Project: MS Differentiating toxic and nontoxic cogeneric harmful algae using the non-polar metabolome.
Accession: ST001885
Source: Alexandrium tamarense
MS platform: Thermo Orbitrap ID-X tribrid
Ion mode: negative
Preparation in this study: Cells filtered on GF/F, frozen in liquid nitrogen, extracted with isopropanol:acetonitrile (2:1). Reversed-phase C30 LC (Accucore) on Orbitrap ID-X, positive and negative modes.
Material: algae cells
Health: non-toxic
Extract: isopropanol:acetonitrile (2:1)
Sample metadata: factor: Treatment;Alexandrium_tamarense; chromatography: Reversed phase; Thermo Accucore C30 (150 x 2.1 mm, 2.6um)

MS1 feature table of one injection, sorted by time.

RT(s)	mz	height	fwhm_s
118	519.370	1.1e5	2
119	819.421	2.2e5	7
119	535.292	1.9e5	3
119	299.259	1.8e5	6
119	505.355	1.5e5	4
119	767.425	1.2e5	5
119	1158.552	5.6e5	2
119	757.381	3.3e5	3
119	969.556	1.6e5	4
119	888.969	1.5e5	2
119	659.118	1.2e5	2
119	447.064	1.2e5	6
120	602.352	6.6e5	6
120	699.381	5.2e5	3
120	1091.720	2.1e5	3
120	255.233	1.3e5	3
120	487.020	1.0e5	18
121	1654.088	5.1e5	3
121	429.286	4.5e5	4
121	476.302	3.1e5	3
121	1310.803	2.9e5	3
121	368.999	1.2e5	14
121	1013.704	1.1e5	3
121	530.868	1.0e5	3
121	507.370	9.8e4	4
121	1480.401	3.1e5	3
121	771.396	2.5e5	4
121	1795.079	2.2e5	3
121	1795.576	2.1e5	2
121	1039.513	1.7e5	7
121	461.364	1.6e5	3
121	648.343	1.2e5	5
121	537.899	1.1e5	4
121	1479.899	1.0e5	2
122	1305.711	3.8e5	3
122	1306.212	2.7e5	3
122	1550.393	2.3e5	2
122	1235.216	1.8e5	2
122	1198.752	1.5e5	3
122	521.290	1.5e5	3
122	397.332	1.5e5	3
122	706.438	1.3e5	5
122	727.394	1.2e5	9
122	1866.575	1.1e5	2
122	445.260	4.3e5	4
122	692.459	2.9e5	4
122	990.532	2.0e5	3
122	395.244	1.9e5	3
122	1937.067	1.8e5	2
122	645.343	1.3e5	3
122	756.454	1.2e5	4
122	457.260	1.2e5	4
122	1867.076	1.1e5	3
123	629.348	4.4e5	6
123	769.441	2.5e5	5
123	747.396	2.1e5	3
123	705.242	1.9e5	5
123	239.060	1.7e5	3
123	994.669	1.7e5	2
123	863.426	1.6e5	6
123	450.359	1.5e5	3
123	717.422	1.2e5	2
123	711.315	1.2e5	3
123	714.443	1.2e5	3
123	223.029	1.0e5	2
123	759.396	5.7e5	4
123	618.385	5.2e5	6
123	689.246	4.5e5	4
123	413.270	2.5e5	6
123	646.417	2.1e5	5
123	883.452	1.9e5	6
123	880.434	1.3e5	8
123	700.428	1.3e5	5
124	863.483	3.6e5	4
124	580.339	2.0e5	3
124	743.341	1.1e5	3
124	951.497	1.1e5	9
124	734.186	5.3e5	3
124	560.380	4.0e5	3
124	949.480	2.3e5	4
124	887.481	2.0e5	9
124	1103.544	1.5e5	6
124	385.010	9.9e4	3
125	773.413	5.9e5	4
125	1111.485	1.7e5	2
125	761.412	1.4e5	4
125	753.410	1.3e5	3
125	1620.040	1.2e5	2
125	473.004	1.1e5	4
126	469.285	6.4e5	3
126	1083.490	5.8e5	3
126	395.259	4.7e5	3
126	809.436	4.6e5	3
126	756.490	4.4e5	3
126	665.325	2.8e5	4
126	877.499	2.0e5	3
126	939.475	1.9e5	5
126	833.425	1.5e5	3
126	909.408	1.4e5	2
126	1315.535	1.2e5	6
126	419.295	1.1e5	2
126	723.397	1.1e5	6
126	562.359	9.9e4	2
126	790.511	6.6e5	3
126	538.316	5.9e5	4
126	939.383	4.3e5	3
126	1269.530	4.3e5	5
126	513.311	3.3e5	3
126	911.504	3.3e5	4
126	707.161	2.8e5	3
126	381.247	2.8e5	4
126	589.323	2.3e5	3
126	401.254	1.7e5	3
126	515.339	1.7e5	3
126	721.384	1.5e5	2
126	895.473	1.5e5	6
126	746.359	1.4e5	5
126	367.231	1.4e5	4
126	861.410	1.3e5	8
126	701.459	1.2e5	3
126	1250.383	1.0e5	2
126	684.171	1.0e5	3
127	642.174	6.6e5	4
127	1279.354	4.2e5	3
127	375.236	3.8e5	3
127	987.515	3.3e5	4
127	610.473	3.2e5	3
127	875.444	3.0e5	5
127	401.235	2.6e5	3
127	852.479	2.1e5	4
127	893.457	2.0e5	4
127	807.457	2.0e5	3
127	533.305	1.9e5	2
127	675.150	1.9e5	2
127	963.496	1.7e5	4
127	928.485	1.7e5	3
127	871.417	1.5e5	4
127	865.462	1.4e5	8
127	531.319	1.4e5	3
127	746.470	1.1e5	4
127	891.478	1.1e5	2
127	363.221	1.0e5	3
127	670.417	4.5e5	4
127	489.278	3.7e5	3
127	557.336	2.2e5	3
127	785.436	2.1e5	3
127	713.331	1.9e5	3
127	458.162	1.7e5	3
127	401.164	1.6e5	2
127	1263.775	1.6e5	4
127	948.533	1.5e5	7
127	601.362	1.2e5	2
127	1071.530	1.0e5	7
128	423.291	6.6e5	4
128	489.261	6.4e5	3
128	841.438	3.9e5	4
128	739.394	2.9e5	3
128	439.286	2.5e5	4
128	885.466	1.7e5	8
128	775.430	1.5e5	4
128	355.191	1.5e5	3
128	785.412	1.4e5	5
128	1044.503	1.3e5	5
128	890.500	1.2e5	6
128	768.951	1.2e5	3
128	922.554	1.2e5	18
128	791.426	1.1e5	3
128	415.270	1.0e5	4
128	898.569	1.0e5	2
128	411.348	1.0e5	5
128	871.565	4.6e5	2
128	719.257	4.5e5	3
128	877.461	3.8e5	9
128	772.501	3.0e5	3
128	437.247	2.8e5	4
128	941.491	2.3e5	6
128	159.975	2.3e5	7
128	401.270	2.1e5	3
128	421.275	1.8e5	3
128	938.996	1.7e5	4
128	915.416	1.6e5	2
128	711.501	1.6e5	2
128	447.276	1.5e5	7
128	696.433	1.4e5	3
128	1532.024	1.3e5	3
128	888.484	1.3e5	13
128	156.981	1.1e5	4
128	285.208	1.0e5	5
129	669.184	5.2e5	3
129	511.269	4.9e5	2
129	987.496	4.4e5	3
129	697.362	4.0e5	3
129	429.286	2.4e5	5
129	862.533	2.0e5	11
129	678.443	1.8e5	4
129	523.305	1.6e5	2
129	711.444	1.4e5	3
129	1005.507	5.9e5	6
129	1305.710	5.7e5	3
129	723.417	2.5e5	4
129	1062.545	2.2e5	3
129	799.512	1.7e5	3
129	401.005	1.1e5	7
129	959.502	1.0e5	7
130	788.496	4.3e5	5
130	720.352	3.6e5	4
130	866.510	3.4e5	9
130	168.836	3.3e5	4
130	562.111	2.9e5	2
130	564.108	2.4e5	2
130	172.830	2.3e5	5
130	174.829	1.9e5	3
130	201.802	1.6e5	2
130	800.516	1.5e5	3
130	172.832	1.5e5	4
130	942.494	1.4e5	5
130	1466.813	1.3e5	2
130	789.442	1.3e5	2
130	170.833	5.4e5	3
130	395.247	4.7e5	4
130	839.454	3.4e5	3
130	903.440	3.0e5	3
130	765.410	2.4e5	4
130	1264.758	2.2e5	3
130	686.448	2.1e5	4
130	1672.915	1.1e5	2
130	799.428	9.8e4	4
131	966.541	4.0e5	9
131	564.344	3.2e5	3
131	173.436	2.0e5	7
131	715.190	2.0e5	3
131	787.428	1.9e5	7
131	358.994	1.1e5	16
132	271.228	3.1e5	4
132	655.370	2.4e5	3
132	795.274	2.3e5	3
132	505.354	1.7e5	4
132	945.520	1.6e5	3
132	801.410	1.2e5	3
132	655.421	6.0e5	3
132	739.431	5.8e5	3
132	961.517	5.3e5	5
132	893.494	4.2e5	8
132	918.990	4.0e5	3
132	962.564	2.4e5	11
132	879.431	2.3e5	14
132	521.361	1.9e5	3
132	753.410	1.8e5	3
132	988.963	1.5e5	4
132	964.580	1.5e5	20
132	867.513	1.5e5	11
132	562.323	1.5e5	3
132	751.347	1.2e5	2
132	557.332	1.1e5	3
132	527.300	1.0e5	4
132	784.468	1.0e5	2
133	369.207	5.1e5	3
133	459.312	3.4e5	3
133	439.274	3.3e5	3
133	748.370	2.9e5	2
133	674.412	2.6e5	3
133	1726.067	2.5e5	3
133	413.339	2.0e5	4
133	864.548	1.8e5	16
133	441.301	1.7e5	3
133	978.653	1.6e5	3
133	345.104	1.5e5	15
133	997.494	1.4e5	7
133	981.499	1.4e5	5
133	616.362	1.3e5	3
133	609.163	1.3e5	3
133	943.507	1.1e5	6
133	497.295	1.0e5	3
133	814.497	1.0e5	3
133	415.021	1.0e5	8
133	881.494	2.8e5	5
133	483.300	2.3e5	3
133	828.549	2.2e5	4
133	725.459	1.5e5	2
133	1059.515	1.5e5	4
134	489.278	5.8e5	4
134	881.448	3.9e5	4
134	855.478	3.6e5	3
134	563.343	3.1e5	3
134	383.259	2.8e5	2
134	945.523	1.9e5	3
134	520.387	1.9e5	4
134	390.268	1.5e5	3
134	719.140	1.3e5	2
134	924.570	1.2e5	18
134	944.480	1.0e5	4
134	1075.511	1.0e5	6
134	801.444	9.8e4	3
134	711.231	6.5e5	3
134	365.236	3.8e5	3
134	552.332	2.3e5	4
134	1756.114	2.0e5	3
134	710.448	1.9e5	3
134	907.510	1.8e5	10
134	404.302	1.7e5	3
134	463.292	1.7e5	4
134	259.002	1.6e5	23
134	1710.110	1.6e5	2
134	718.438	1.6e5	3
134	784.485	1.4e5	7
134	688.464	1.4e5	3
134	919.510	1.2e5	8
134	854.481	1.2e5	3
134	429.265	1.1e5	3
134	527.327	1.1e5	3
134	958.591	1.1e5	3
135	493.358	6.3e5	3
135	926.600	6.0e5	4
135	737.415	5.4e5	7
135	678.846	3.3e5	3
135	833.425	3.0e5	6
135	676.848	2.2e5	2
135	748.431	2.2e5	6
135	377.142	2.0e5	3
135	911.442	1.9e5	4
135	680.844	1.9e5	2
135	957.431	1.7e5	4
135	939.130	1.6e5	2
135	277.218	1.5e5	4
135	398.291	1.4e5	2
135	829.466	6.5e5	4
135	703.145	6.4e5	4
135	239.060	2.9e5	3
135	724.464	2.8e5	4
135	581.140	2.7e5	3
135	974.585	2.2e5	3
135	912.549	1.9e5	3
135	482.349	1.8e5	3
135	926.531	1.6e5	12
135	658.373	1.6e5	3
135	906.559	1.4e5	18
135	937.520	1.4e5	7
135	223.029	1.4e5	3
135	577.308	1.0e5	2
135	1044.935	1.0e5	4
136	800.532	2.9e5	3
136	782.470	2.5e5	3
136	815.415	2.0e5	3
136	313.079	1.6e5	3
136	738.447	1.4e5	2
136	814.533	1.0e5	2
137	723.417	2.3e5	3
137	726.480	2.1e5	4
137	759.542	2.0e5	3
137	430.318	1.8e5	3
137	478.391	1.8e5	3
137	797.449	1.7e5	6
137	912.445	1.3e5	4
137	982.552	1.1e5	2
137	439.380	1.0e5	10
137	271.228	5.0e5	5
137	667.409	3.2e5	3
137	895.447	3.1e5	4
137	913.458	2.2e5	4
137	684.388	2.0e5	3
137	977.568	2.0e5	4
137	323.013	1.3e5	11
137	209.004	1.3e5	6
137	817.475	1.2e5	9
137	960.450	1.2e5	3
137	1335.828	1.2e5	3
138	897.462	2.2e5	5
138	863.589	1.7e5	3
138	1033.538	1.6e5	8
138	622.417	1.3e5	3
138	817.442	1.2e5	2
138	944.552	1.1e5	10
138	729.491	3.3e5	3
138	943.452	2.7e5	4
138	865.479	2.6e5	7
138	799.464	2.3e5	4
138	409.263	1.9e5	3
138	976.564	1.8e5	6
138	755.382	1.7e5	4
138	702.480	1.6e5	3
138	989.549	1.3e5	6
138	884.530	1.1e5	6
139	379.234	6.4e5	3
139	1025.489	4.7e5	8
139	835.488	4.4e5	3
139	817.430	4.0e5	7
139	941.437	2.9e5	6
139	333.229	2.2e5	4
139	502.376	2.1e5	3
139	953.146	2.0e5	3
139	781.454	1.8e5	7
139	834.538	1.7e5	3
139	885.501	1.5e5	7
139	761.461	1.3e5	3
139	428.159	1.2e5	3
139	987.536	1.1e5	4
139	899.413	1.1e5	2
139	405.017	1.1e5	20
139	637.306	1.1e5	5
139	931.471	1.0e5	5
